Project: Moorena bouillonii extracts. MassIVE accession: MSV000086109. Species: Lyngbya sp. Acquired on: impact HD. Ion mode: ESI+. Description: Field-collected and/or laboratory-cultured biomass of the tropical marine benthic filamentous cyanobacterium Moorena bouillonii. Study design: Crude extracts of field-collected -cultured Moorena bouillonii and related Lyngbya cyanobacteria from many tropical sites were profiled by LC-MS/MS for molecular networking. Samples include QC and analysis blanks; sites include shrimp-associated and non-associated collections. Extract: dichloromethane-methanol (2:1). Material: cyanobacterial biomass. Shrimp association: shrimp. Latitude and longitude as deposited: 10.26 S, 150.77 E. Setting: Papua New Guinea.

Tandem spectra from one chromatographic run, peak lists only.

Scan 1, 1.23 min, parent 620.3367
(269.9233, 5%), (287.9342, 4%), (289.9308, 7%), (290.9154, 4%),
(291.9264, 4%), (292.9120, 3%), (309.9406, 3%), (311.9355, 3%),
(329.9479, 4%), (331.9439, 11%), (333.9380, 4%), (351.9512, 8%),
(352.9364, 4%), (353.9465, 5%), (373.9584, 5%), (393.9638, 22%),
(395.9580, 4%), (413.9700, 15%), (415.9667, 13%), (455.9826, 20%),
(457.9780, 5%), (475.9891, 20%), (477.9851, 41%), (478.9836, 4%),
(540.0038, 100%), (541.0064, 13%), (558.0152, 35%), (559.0183, 4%)

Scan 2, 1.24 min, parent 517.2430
(100.0818, 2%), (125.0694, 1%), (135.0562, 1%), (137.0719, 1%),
(179.0412, 1%), (197.0317, 1%), (214.0334, 1%), (245.1439, 3%),
(249.0558, 1%), (279.1057, 1%), (289.1745, 3%), (293.0452, 50%),
(294.0490, 7%), (295.0460, 3%), (317.1660, 1%), (342.9986, 1%),
(388.2520, 5%), (401.2250, 2%), (415.2629, 5%), (416.2692, 1%),
(456.2491, 1%), (473.2523, 48%), (474.2559, 16%), (475.2530, 4%),
(476.2488, 1%), (515.2261, 12%), (515.3066, 3%), (517.2421, 100%)

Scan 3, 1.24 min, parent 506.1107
(214.0367, 4%), (236.0193, 4%), (264.0522, 10%), (265.0580, 5%),
(266.0322, 5%), (282.0636, 3%), (434.1538, 5%), (442.1010, 2%),
(470.1328, 100%), (471.1359, 22%), (472.1304, 32%), (473.1340, 4%)

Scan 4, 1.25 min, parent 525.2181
(97.0707, 20%), (142.1001, 6%), (166.0096, 20%), (168.1519, 7%),
(183.0379, 39%), (184.0228, 100%), (185.0266, 15%), (186.0179, 6%),
(196.1508, 58%), (197.1550, 7%), (237.0886, 14%), (252.0663, 31%),
(253.0686, 9%), (270.0774, 23%), (271.0789, 7%), (307.1355, 7%),
(326.1798, 11%), (348.0691, 9%), (366.0871, 35%), (375.0874, 11%),
(383.1117, 16%), (393.0954, 7%), (465.2508, 9%), (489.1940, 67%),
(490.1970, 16%), (491.1990, 11%), (507.2093, 18%), (508.1996, 9%)

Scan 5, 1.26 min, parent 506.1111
(214.0370, 3%), (236.0202, 5%), (264.0529, 10%), (265.0603, 5%),
(266.0323, 6%), (282.0656, 3%), (434.1544, 5%), (442.1015, 2%),
(470.1333, 100%), (471.1357, 22%), (472.1303, 34%), (473.1341, 4%)

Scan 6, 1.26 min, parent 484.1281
(141.9716, 4%), (150.0140, 4%), (159.9844, 4%), (170.0063, 7%),
(178.0113, 9%), (188.0176, 6%), (196.0238, 63%), (197.0274, 7%),
(198.0204, 2%), (214.0360, 100%), (215.0384, 9%), (216.0329, 4%),
(224.0569, 31%), (225.0602, 4%), (242.0689, 27%), (243.0725, 3%)

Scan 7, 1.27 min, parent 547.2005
(223.0349, 3%), (226.1246, 2%), (227.0652, 2%), (245.1453, 5%),
(249.0153, 2%), (251.0317, 2%), (292.0623, 2%), (293.0449, 3%),
(293.1554, 4%), (307.0602, 2%), (319.1305, 5%), (325.0186, 29%),
(326.0189, 5%), (348.1625, 3%), (352.0300, 2%), (406.0838, 3%),
(471.2381, 8%), (472.2385, 3%), (485.1970, 4%), (486.2063, 3%),
(486.2786, 2%), (503.2092, 2%), (515.2260, 11%), (516.2350, 3%),
(529.1856, 5%), (530.1892, 2%), (544.2873, 3%), (547.1999, 100%)

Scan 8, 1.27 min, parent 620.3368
(204.9560, 3%), (248.9651, 3%), (269.9249, 4%), (287.9371, 3%),
(289.9324, 6%), (290.9164, 3%), (291.9273, 3%), (311.9361, 3%),
(329.9495, 3%), (331.9435, 10%), (333.9390, 4%), (351.9510, 9%),
(352.9361, 3%), (353.9466, 4%), (373.9561, 4%), (393.9631, 21%),
(395.9593, 4%), (413.9710, 12%), (415.9663, 13%), (455.9835, 18%),
(457.9785, 7%), (475.9890, 20%), (477.9851, 39%), (478.9855, 4%),
(540.0040, 100%), (541.0061, 11%), (558.0155, 31%), (559.0178, 4%)

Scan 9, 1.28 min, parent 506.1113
(214.0365, 3%), (236.0207, 6%), (264.0526, 11%), (265.0601, 5%),
(266.0317, 5%), (282.0641, 3%), (434.1546, 4%), (442.1020, 3%),
(470.1335, 100%), (471.1362, 22%), (472.1310, 33%), (473.1333, 5%)

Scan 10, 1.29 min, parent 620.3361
(125.9655, 3%), (269.9245, 4%), (274.9188, 3%), (287.9363, 5%),
(289.9318, 7%), (290.9145, 4%), (291.9275, 3%), (311.9371, 3%),
(329.9474, 4%), (331.9445, 12%), (333.9407, 4%), (351.9514, 8%),
(352.9349, 3%), (353.9467, 4%), (373.9581, 3%), (393.9644, 23%),
(395.9593, 3%), (413.9704, 14%), (415.9661, 14%), (455.9830, 19%),
(457.9811, 6%), (475.9907, 21%), (477.9852, 36%), (478.9858, 5%),
(540.0037, 100%), (541.0059, 12%), (558.0150, 30%), (559.0165, 4%)

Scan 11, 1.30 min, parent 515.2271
(245.1489, 4%), (293.0448, 100%), (294.0479, 11%), (295.0427, 3%),
(473.2548, 3%), (515.2265, 28%)

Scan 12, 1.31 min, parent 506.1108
(214.0361, 2%), (236.0188, 5%), (264.0535, 10%), (265.0593, 5%),
(266.0328, 5%), (282.0646, 3%), (434.1547, 5%), (442.1038, 2%),
(470.1333, 100%), (471.1362, 21%), (472.1308, 32%), (473.1316, 4%)

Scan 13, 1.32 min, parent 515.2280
(245.1473, 3%), (249.0523, 2%), (293.0446, 100%), (294.0486, 16%),
(295.0439, 6%), (515.2266, 28%)

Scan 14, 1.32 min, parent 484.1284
(107.0575, 3%), (141.9709, 5%), (150.0129, 4%), (159.9843, 4%),
(170.0056, 5%), (178.0108, 8%), (188.0180, 8%), (196.0243, 68%),
(197.0266, 5%), (198.0207, 3%), (214.0357, 100%), (215.0397, 9%),
(216.0335, 5%), (224.0569, 29%), (225.0610, 3%), (242.0691, 25%),
(243.0729, 4%)

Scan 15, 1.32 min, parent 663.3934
(142.1002, 2%), (198.0417, 1%), (211.0360, 2%), (241.1287, 1%),
(255.1431, 5%), (299.1703, 2%), (306.1580, 1%), (309.1625, 1%),
(313.1878, 3%), (314.1929, 2%), (315.1755, 2%), (329.1426, 3%),
(352.1592, 1%), (357.2135, 4%), (358.2195, 2%), (366.1846, 1%),
(373.1803, 4%), (387.1913, 4%), (431.2206, 5%), (432.2235, 1%),
(433.2313, 1%), (445.2311, 3%), (446.2429, 1%), (489.2715, 2%),
(605.3040, 1%), (660.3876, 1%), (661.3106, 1%), (663.3926, 100%)

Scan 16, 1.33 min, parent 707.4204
(123.0911, 2%), (135.0601, 2%), (210.1325, 3%), (224.1487, 3%),
(269.0139, 2%), (299.1715, 3%), (309.1659, 3%), (313.1844, 2%),
(315.1821, 2%), (357.2138, 2%), (359.2036, 2%), (381.2497, 2%),
(387.1962, 3%), (391.2808, 2%), (401.2422, 2%), (431.2153, 3%),
(438.1961, 2%), (452.1233, 2%), (470.1407, 2%), (475.2480, 2%),
(489.2645, 2%), (538.2457, 2%), (547.3160, 3%), (669.1469, 4%),
(705.4109, 2%), (707.4219, 100%)

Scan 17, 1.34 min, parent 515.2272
(245.1474, 3%), (293.0446, 100%), (294.0472, 14%), (295.0440, 5%),
(515.2268, 27%)

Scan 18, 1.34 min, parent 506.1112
(214.0363, 3%), (236.0199, 4%), (264.0516, 9%), (265.0590, 5%),
(266.0328, 6%), (282.0635, 3%), (434.1545, 4%), (442.1020, 2%),
(470.1330, 100%), (471.1359, 21%), (472.1305, 33%), (473.1330, 5%)

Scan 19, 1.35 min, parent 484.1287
(107.0567, 4%), (141.9716, 4%), (150.0145, 5%), (159.9860, 3%),
(170.0062, 8%), (178.0126, 6%), (188.0170, 8%), (196.0237, 64%),
(197.0273, 6%), (214.0359, 100%), (215.0391, 11%), (216.0323, 4%),
(224.0578, 24%), (225.0615, 5%), (242.0691, 23%), (243.0722, 4%)

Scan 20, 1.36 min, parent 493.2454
(97.0705, 11%), (100.0821, 56%), (101.0864, 7%), (139.0995, 10%),
(142.0604, 5%), (150.0159, 5%), (158.0044, 6%), (166.0085, 7%),
(177.0685, 10%), (178.0099, 23%), (179.0160, 5%), (183.0383, 4%),
(184.0222, 29%), (196.0235, 100%), (196.1514, 23%), (197.0263, 9%),
(198.0224, 6%), (201.0521, 6%), (207.0802, 6%), (214.0356, 49%),
(223.1639, 74%), (224.0579, 46%), (224.1663, 12%), (242.0691, 12%),
(253.0499, 11%), (271.0609, 39%), (272.0631, 7%), (491.3073, 4%)

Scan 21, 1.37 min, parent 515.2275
(245.1466, 5%), (293.0446, 100%), (294.0474, 12%), (295.0414, 5%),
(454.2892, 3%), (515.2262, 24%)

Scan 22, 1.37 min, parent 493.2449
(97.0704, 13%), (100.0825, 90%), (111.9573, 6%), (139.0990, 12%),
(150.0145, 6%), (166.0094, 5%), (177.0673, 14%), (178.0128, 19%),
(183.0379, 5%), (184.0229, 29%), (196.0234, 100%), (196.1524, 16%),
(197.0280, 12%), (201.0505, 8%), (207.0819, 8%), (210.0515, 10%),
(214.0357, 68%), (215.0379, 8%), (223.1632, 66%), (224.0568, 35%),
(224.1681, 15%), (242.0693, 13%), (250.0347, 12%), (253.0520, 9%),
(271.0616, 51%), (272.0636, 6%), (325.1347, 6%), (456.1175, 5%)

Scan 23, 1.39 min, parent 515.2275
(146.0938, 4%), (203.1262, 2%), (245.1485, 5%), (293.0450, 100%),
(294.0482, 14%), (295.0414, 6%), (454.2866, 3%), (515.2263, 29%)

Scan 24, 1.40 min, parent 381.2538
(95.0537, 4%), (121.0384, 3%), (123.0894, 4%), (131.0599, 4%),
(133.9464, 4%), (135.0557, 3%), (157.0778, 3%), (246.8986, 3%),
(292.1239, 3%), (311.1780, 5%), (329.1931, 3%), (379.1990, 3%),
(379.2413, 6%), (381.2532, 100%)

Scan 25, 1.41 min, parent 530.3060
(86.0640, 12%), (100.0827, 53%), (101.0841, 5%), (142.0982, 10%),
(156.1144, 10%), (163.0888, 5%), (200.1461, 24%), (214.1616, 47%),
(215.1650, 8%), (228.1424, 34%), (229.1422, 6%), (242.1600, 44%),
(243.1599, 8%), (261.1317, 4%), (309.1632, 7%), (327.1751, 4%),
(357.2201, 9%), (413.2754, 4%), (470.2824, 58%), (471.2853, 16%),
(472.3053, 6%), (473.3029, 4%), (497.2905, 4%), (509.3209, 5%),
(527.3300, 48%), (528.2473, 4%), (528.3278, 17%), (530.3036, 100%)

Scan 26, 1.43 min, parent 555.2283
(97.0724, 10%), (151.0620, 7%), (152.0491, 6%), (166.0104, 17%),
(167.0959, 6%), (178.1377, 7%), (184.0234, 100%), (185.0287, 19%),
(196.1516, 35%), (198.0389, 28%), (201.0475, 7%), (206.1365, 13%),
(211.0382, 9%), (224.1502, 10%), (240.0698, 8%), (249.1804, 9%),
(280.0635, 6%), (292.1876, 12%), (296.0578, 14%), (307.1376, 16%),
(308.1423, 6%), (324.1616, 9%), (325.1633, 6%), (376.1715, 7%),
(425.2032, 6%), (475.2347, 21%), (496.2957, 13%), (552.3873, 7%)

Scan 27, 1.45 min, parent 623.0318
(269.9225, 4%), (287.9352, 4%), (289.9311, 7%), (290.9170, 5%),
(329.9478, 5%), (331.9435, 10%), (333.9388, 4%), (351.9511, 8%),
(353.9457, 5%), (373.9552, 4%), (393.9637, 20%), (413.9703, 14%),
(415.9666, 12%), (455.9831, 17%), (457.9783, 5%), (467.2306, 8%),
(475.9898, 21%), (477.9853, 36%), (511.2215, 9%), (540.0040, 87%),
(541.0068, 10%), (558.0151, 30%), (623.0317, 100%)

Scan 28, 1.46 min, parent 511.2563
(86.0651, 5%), (93.0405, 2%), (97.0351, 20%), (98.0381, 3%),
(131.0597, 3%), (152.9895, 5%), (159.0927, 2%), (171.0017, 16%),
(200.1456, 11%), (201.1471, 4%), (210.0519, 100%), (211.0564, 11%),
(211.1150, 9%), (212.0487, 5%), (228.1422, 2%), (266.0818, 31%),
(267.0847, 6%), (268.0778, 2%), (278.1180, 5%), (293.0435, 10%),
(297.2096, 3%), (334.1470, 6%), (380.1498, 6%), (452.2696, 3%),
(465.2450, 3%), (466.2482, 3%), (493.2438, 3%), (509.3183, 2%)

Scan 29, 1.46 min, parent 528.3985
(86.0649, 20%), (100.0831, 100%), (101.0867, 7%), (125.0699, 5%),
(140.0282, 6%), (142.0990, 19%), (143.1010, 5%), (156.1131, 7%),
(183.0362, 5%), (184.0243, 15%), (200.1463, 41%), (201.1499, 5%),
(210.0539, 5%), (211.1133, 5%), (214.1628, 94%), (215.1675, 11%),
(228.1439, 39%), (229.1464, 8%), (242.1598, 69%), (243.1629, 13%),
(261.1319, 5%), (299.2231, 5%), (327.1727, 5%), (470.2845, 46%),
(471.2830, 17%), (525.2817, 5%), (526.2825, 9%), (526.3207, 7%)

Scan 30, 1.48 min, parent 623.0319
(289.9310, 6%), (290.9152, 4%), (291.9266, 4%), (331.9438, 11%),
(351.9507, 8%), (353.9472, 4%), (393.9638, 19%), (413.9716, 14%),
(415.9661, 13%), (455.9824, 19%), (457.9791, 6%), (467.2300, 19%),
(468.2350, 5%), (475.9895, 20%), (477.9854, 34%), (511.2211, 18%),
(512.2243, 5%), (540.0039, 90%), (541.0057, 10%), (558.0149, 27%),
(623.0312, 100%)
